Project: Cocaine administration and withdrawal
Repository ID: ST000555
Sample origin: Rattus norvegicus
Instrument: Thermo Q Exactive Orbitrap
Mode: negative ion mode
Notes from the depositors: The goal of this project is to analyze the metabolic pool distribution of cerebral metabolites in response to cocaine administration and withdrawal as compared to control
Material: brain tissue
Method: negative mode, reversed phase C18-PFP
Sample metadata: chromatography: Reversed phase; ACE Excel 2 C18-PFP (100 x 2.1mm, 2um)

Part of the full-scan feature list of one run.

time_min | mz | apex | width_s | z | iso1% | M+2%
6.00 | 723.2 | 1.1e4 | 2 | - | - | -
6.00 | 985.6 | 1.1e4 | 7 | - | - | -
6.00 | 453.4 | 1.0e4 | 4 | - | - | -
6.00 | 245.3 | 8.8e3 | 4 | - | - | -
6.00 | 229.1 | 8.8e3 | 2 | - | - | -
6.00 | 181.0 | 8.2e3 | 2 | - | - | -
6.00 | 712.2 | 7.9e3 | 5 | - | - | -
6.01 | 687.8 | 4.0e4 | 4 | - | - | -
6.01 | 656.5 | 3.1e4 | 3 | - | - | -
6.01 | 664.6 | 2.2e4 | 3 | - | - | -
6.01 | 701.5 | 2.1e4 | 4 | - | - | -
6.01 | 631.4 | 1.6e4 | 6 | - | - | -
6.01 | 880.2 | 1.4e4 | 5 | - | - | -
6.01 | 678.5 | 9.5e3 | 4 | - | - | -
6.01 | 488.3 | 8.0e3 | 5 | - | - | -
6.02 | 564.5 | 4.9e4 | 8 | - | - | -
6.02 | 648.6 | 2.8e4 | 11 | - | - | -
6.02 | 567.3 | 2.6e4 | 1 | - | - | -
6.02 | 852.5 | 1.8e4 | 5 | 1 | 82 | -
6.02 | 518.6 | 1.6e4 | 3 | - | - | -
6.02 | 478.3 | 1.1e4 | 4 | - | - | -
6.02 | 713.1 | 1.1e4 | 2 | - | - | -
6.02 | 973.7 | 1.0e4 | 2 | - | - | -
6.02 | 576.7 | 9.9e3 | 2 | - | - | -
6.02 | 579.6 | 9.6e3 | 3 | - | - | -
6.02 | 343.2 | 8.2e3 | 4 | - | - | -
6.02 | 520.4 | 8.1e3 | 4 | - | - | -
6.02 | 949.7 | 7.6e3 | 2 | - | - | -
6.02 | 495.2 | 6.8e3 | 3 | - | - | -
6.02 | 231.2 | 6.2e3 | 10 | - | - | -
6.02 | 559.5 | 4.9e4 | 22 | - | - | -
6.02 | 679.5 | 3.4e4 | 3 | 1 | 44 | -
6.02 | 633.5 | 2.2e4 | 3 | - | - | -
6.02 | 686.8 | 2.2e4 | 2 | - | - | -
6.02 | 428.7 | 1.6e4 | 4 | - | - | -
6.02 | 591.5 | 1.6e4 | 2 | - | - | -
6.02 | 602.8 | 1.4e4 | 3 | - | - | -
6.02 | 87.1 | 1.1e4 | 3 | - | - | -
6.02 | 429.6 | 1.1e4 | 2 | - | - | -
6.02 | 348.4 | 9.3e3 | 7 | - | - | -
6.02 | 991.6 | 8.7e3 | 5 | - | - | -
6.02 | 491.2 | 7.7e3 | 3 | - | - | -
6.02 | 858.0 | 7.4e3 | 3 | - | - | -
6.02 | 201.1 | 6.1e3 | 7 | - | - | -
6.03 | 386.2 | 4.2e4 | 2 | 1 | 28 | -
6.03 | 394.6 | 3.5e4 | 2 | - | - | -
6.03 | 608.7 | 2.9e4 | 4 | 1 | 61 | -
6.03 | 364.4 | 2.4e4 | 3 | 1 | 41 | -
6.03 | 649.6 | 2.2e4 | 6 | 1 | 60 | -
6.03 | 452.3 | 2.1e4 | 4 | - | - | -
6.03 | 580.5 | 2.0e4 | 3 | - | - | -
6.03 | 868.1 | 2.0e4 | 2 | 1 | 53 | -
6.03 | 855.7 | 1.8e4 | 4 | - | - | -
6.03 | 700.6 | 1.7e4 | 7 | - | - | -
6.03 | 589.6 | 1.6e4 | 6 | - | - | -
6.03 | 593.7 | 1.5e4 | 2 | - | - | -
6.03 | 783.4 | 1.2e4 | 8 | - | - | -
6.03 | 941.7 | 1.1e4 | 4 | - | - | -
6.03 | 553.5 | 9.8e3 | 4 | - | - | -
6.03 | 552.5 | 9.2e3 | 7 | - | - | -
6.03 | 838.4 | 8.5e3 | 8 | - | - | -
6.03 | 457.3 | 8.1e3 | 2 | - | - | -
6.03 | 268.3 | 8.0e3 | 2 | - | - | -
6.03 | 294.3 | 6.2e3 | 7 | - | - | -
6.04 | 371.2 | 5.2e4 | 3 | 1 | 29 | 28
6.04 | 833.7 | 4.9e4 | 17 | - | - | -
6.04 | 633.8 | 3.5e4 | 5 | - | - | -
6.04 | 718.6 | 2.9e4 | 10 | - | - | -
6.04 | 875.9 | 2.4e4 | 3 | - | - | -
6.04 | 684.9 | 2.1e4 | 2 | - | - | -
6.04 | 663.7 | 2.0e4 | 5 | - | - | -
6.04 | 89.0 | 2.0e4 | 3 | - | - | -
6.04 | 370.4 | 2.0e4 | 4 | - | - | -
6.04 | 385.0 | 1.9e4 | 4 | - | - | -
6.04 | 630.8 | 1.8e4 | 4 | - | - | -
6.04 | 733.0 | 1.8e4 | 2 | - | - | -
6.04 | 811.6 | 1.8e4 | 4 | - | - | -
6.04 | 539.5 | 1.6e4 | 3 | - | - | -
6.04 | 143.1 | 1.6e4 | 4 | - | - | -
6.04 | 360.4 | 1.5e4 | 3 | - | - | -
6.04 | 460.5 | 1.5e4 | 2 | - | - | -
6.04 | 768.5 | 1.2e4 | 8 | - | - | -
6.04 | 619.1 | 1.1e4 | 5 | - | - | -
6.04 | 959.2 | 1.0e4 | 3 | 1 | 82 | -
6.04 | 740.2 | 9.4e3 | 8 | - | - | -
6.04 | 549.6 | 9.2e3 | 4 | - | - | -
6.04 | 428.0 | 8.0e3 | 4 | - | - | -
6.04 | 615.3 | 6.4e3 | 5 | - | - | -
6.05 | 874.6 | 4.8e4 | 5 | - | - | -
6.05 | 841.9 | 2.6e4 | 7 | - | - | -
6.05 | 565.6 | 2.4e4 | 8 | - | - | -
6.05 | 830.6 | 2.2e4 | 6 | - | - | -
6.05 | 809.7 | 1.3e4 | 4 | - | - | -
6.05 | 479.6 | 1.2e4 | 6 | - | - | -
6.05 | 473.5 | 1.1e4 | 2 | - | - | -
6.05 | 939.2 | 1.0e4 | 2 | - | - | -
6.05 | 999.4 | 9.6e3 | 3 | - | - | -
6.05 | 981.5 | 9.4e3 | 3 | - | - | -
6.05 | 698.2 | 8.9e3 | 2 | - | - | -
6.05 | 521.8 | 8.6e3 | 4 | - | - | -
